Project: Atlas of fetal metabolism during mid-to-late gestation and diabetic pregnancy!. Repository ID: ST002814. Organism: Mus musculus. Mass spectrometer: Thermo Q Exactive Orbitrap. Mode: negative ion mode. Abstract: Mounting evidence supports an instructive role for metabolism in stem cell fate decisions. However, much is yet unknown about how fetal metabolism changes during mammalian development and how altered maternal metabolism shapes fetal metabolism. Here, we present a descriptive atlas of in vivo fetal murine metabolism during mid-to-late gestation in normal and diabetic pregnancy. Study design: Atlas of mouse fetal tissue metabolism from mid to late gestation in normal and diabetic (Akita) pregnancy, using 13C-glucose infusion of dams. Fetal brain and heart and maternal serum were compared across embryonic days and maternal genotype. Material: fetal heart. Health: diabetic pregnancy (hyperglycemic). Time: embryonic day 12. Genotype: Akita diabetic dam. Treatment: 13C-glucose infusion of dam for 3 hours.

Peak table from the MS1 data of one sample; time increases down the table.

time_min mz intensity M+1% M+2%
0.32 131.0111 9.6e3 - -
0.38 166.0243 1.1e4 - -
0.38 244.9845 9.3e3 - -
0.43 105.0178 9.1e3 - -
0.49 182.9993 1.8e4 - -
0.49 182.9837 1.3e4 - -
0.49 505.0867 9.2e3 - -
0.49 273.0214 7.7e3 - -
0.54 96.9912 7.7e3 - -
0.60 182.8957 5.7e4 - -
0.60 139.9367 7.5e3 - -
0.71 167.0525 2.9e4 - -
0.71 292.0241 9.0e3 - -
0.71 153.0907 8.9e3 - -
0.71 290.0155 7.8e3 - -
0.77 156.9507 8.7e3 - -
0.77 378.9850 7.5e3 - -
0.77 196.0965 7.5e3 - -
0.83 182.9812 3.1e4 - -
0.83 136.9899 7.9e3 - -
0.83 371.0707 7.8e3 - -
0.88 182.8985 4.7e4 - -
0.88 183.0303 4.1e4 - -
0.88 166.0297 3.9e4 - -
0.88 184.9324 3.3e4 - -
0.88 483.9452 9.4e3 - -
0.94 132.9280 8.6e3 - -
1.00 422.1704 8.0e3 - -
1.05 183.0278 5.4e4 - -
1.05 184.9532 2.1e4 - -
1.11 211.1079 7.8e3 - -
1.11 241.0710 7.8e3 - -
1.16 166.0748 3.0e4 - -
1.16 214.0700 9.1e3 - -
1.22 155.0335 7.9e3 - -
1.28 182.8961 4.0e4 - -
1.47 335.1518 2.1e5 - -
1.47 121.5719 1.8e5 - -
1.52 890.5536 2.1e5 - -
1.52 393.2403 2.0e5 - -
